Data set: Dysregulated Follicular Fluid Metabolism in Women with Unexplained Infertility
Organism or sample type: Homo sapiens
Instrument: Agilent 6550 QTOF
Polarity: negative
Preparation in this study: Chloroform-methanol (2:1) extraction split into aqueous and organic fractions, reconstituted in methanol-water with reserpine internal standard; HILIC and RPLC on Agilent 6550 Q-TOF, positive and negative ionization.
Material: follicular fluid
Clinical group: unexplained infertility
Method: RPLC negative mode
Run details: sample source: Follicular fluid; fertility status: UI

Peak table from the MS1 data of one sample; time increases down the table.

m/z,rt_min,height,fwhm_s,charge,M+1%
261.8080,1.72,6.1e2,23,-,-
280.9809,1.72,6.0e2,28,-,-
332.9127,1.72,4.5e2,14,-,-
260.8103,1.72,3.8e2,13,-,-
145.0550,1.76,5.5e2,10,-,-
203.8279,1.76,4.1e2,14,-,-
178.8345,1.76,3.5e2,14,-,-
220.8410,1.77,1.4e3,72,-,-
258.8146,1.77,9.8e2,45,-,-
136.0356,1.77,5.8e2,31,-,-
236.8978,1.77,5.7e2,14,-,-
314.8755,1.77,5.6e2,31,-,-
254.9344,1.77,5.1e2,16,-,-
206.8182,1.77,4.0e2,11,-,-
258.9150,1.77,3.6e2,10,-,-
134.8625,1.79,1.5e3,78,-,-
176.8319,1.79,1.3e3,55,-,-
270.9033,1.79,1.2e3,63,-,-
228.8385,1.79,9.5e2,32,-,-
170.8793,1.81,1.7e3,37,-,-
273.0743,1.81,1.7e3,64,-,-
174.9185,1.81,1.5e3,139,-,-
176.8977,1.81,8.2e2,28,-,-
204.8215,1.81,6.3e2,41,-,-
193.0829,1.81,5.5e2,25,-,-
236.8519,1.81,5.3e2,30,-,-
196.9809,1.81,4.7e2,11,-,-
165.0156,1.81,4.5e2,24,-,-
216.9049,1.81,4.3e2,7,-,-
194.9239,1.81,4.3e2,7,-,-
154.9556,1.82,9.9e2,13,-,-
212.8536,1.82,5.5e2,12,-,-
207.0024,1.82,5.4e2,7,-,-
326.7527,1.82,3.7e2,7,-,-
209.8257,1.82,3.5e2,14,-,-
230.8361,1.84,9.5e2,14,-,-
130.9879,1.84,7.7e2,75,-,-
173.8369,1.84,5.0e2,72,-,-
312.9836,1.84,4.5e2,17,-,-
202.8246,1.84,4.5e2,36,-,-
